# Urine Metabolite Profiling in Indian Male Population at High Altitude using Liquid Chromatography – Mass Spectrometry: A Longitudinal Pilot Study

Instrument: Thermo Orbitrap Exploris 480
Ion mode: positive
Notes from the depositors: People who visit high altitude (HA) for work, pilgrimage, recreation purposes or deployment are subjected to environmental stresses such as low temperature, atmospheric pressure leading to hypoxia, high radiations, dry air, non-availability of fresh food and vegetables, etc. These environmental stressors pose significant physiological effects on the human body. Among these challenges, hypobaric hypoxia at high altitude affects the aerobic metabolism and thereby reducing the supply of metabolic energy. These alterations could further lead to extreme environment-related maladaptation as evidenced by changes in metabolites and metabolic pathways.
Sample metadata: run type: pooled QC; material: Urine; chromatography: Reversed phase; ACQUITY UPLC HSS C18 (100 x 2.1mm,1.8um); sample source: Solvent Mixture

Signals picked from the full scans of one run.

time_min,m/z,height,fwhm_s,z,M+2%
6.23,292.1585,2.5e6,4,-,-
6.23,397.1614,2.3e6,4,-,-
6.23,218.0815,2.3e6,5,-,-
6.23,174.0553,2.3e6,4,-,-
6.23,146.0603,2.2e6,6,-,-
6.23,350.0876,2.2e6,5,-,-
6.23,372.1844,2.2e6,5,-,-
6.23,376.1795,2.2e6,4,-,-
6.23,325.1764,2.1e6,8,-,-
6.23,240.0330,2.1e6,7,-,-
6.23,270.1704,2.0e6,14,-,-
6.23,336.1483,1.8e6,5,-,-
6.25,266.1754,3.4e6,4,-,-
6.25,252.1236,3.2e6,7,-,-
6.25,174.1127,2.4e6,6,-,-
6.25,147.0764,1.8e6,7,-,-
6.26,578.3391,9.4e6,5,-,-
6.26,392.1560,9.1e6,12,1,-
6.26,303.1556,4.7e6,5,1,-
6.26,466.2656,4.5e6,6,-,-
6.26,177.1277,3.7e6,10,-,-
6.26,159.1171,3.3e6,5,-,-
6.26,480.1876,3.3e6,5,-,-
6.26,137.0599,3.1e6,6,-,-
6.26,373.1501,2.7e6,5,-,-
6.26,371.1708,2.4e6,6,-,-
6.28,130.0501,1.5e7,6,-,-
6.28,114.0663,1.2e7,4,-,-
6.28,535.2748,9.2e6,4,-,-
6.28,258.1474,8.3e6,4,-,-
6.28,433.2376,7.4e6,5,1,-
6.28,147.0767,7.2e6,3,-,-
6.28,239.1395,7.2e6,5,-,-
6.28,129.0661,6.9e6,5,-,-
6.28,513.2930,5.7e6,4,-,-
6.28,212.1285,3.7e6,7,-,-
6.28,101.0711,3.5e6,4,-,-
6.28,111.0806,2.7e6,5,-,-
6.28,226.3731,2.5e6,6,-,-
6.28,295.1060,2.4e6,5,-,-
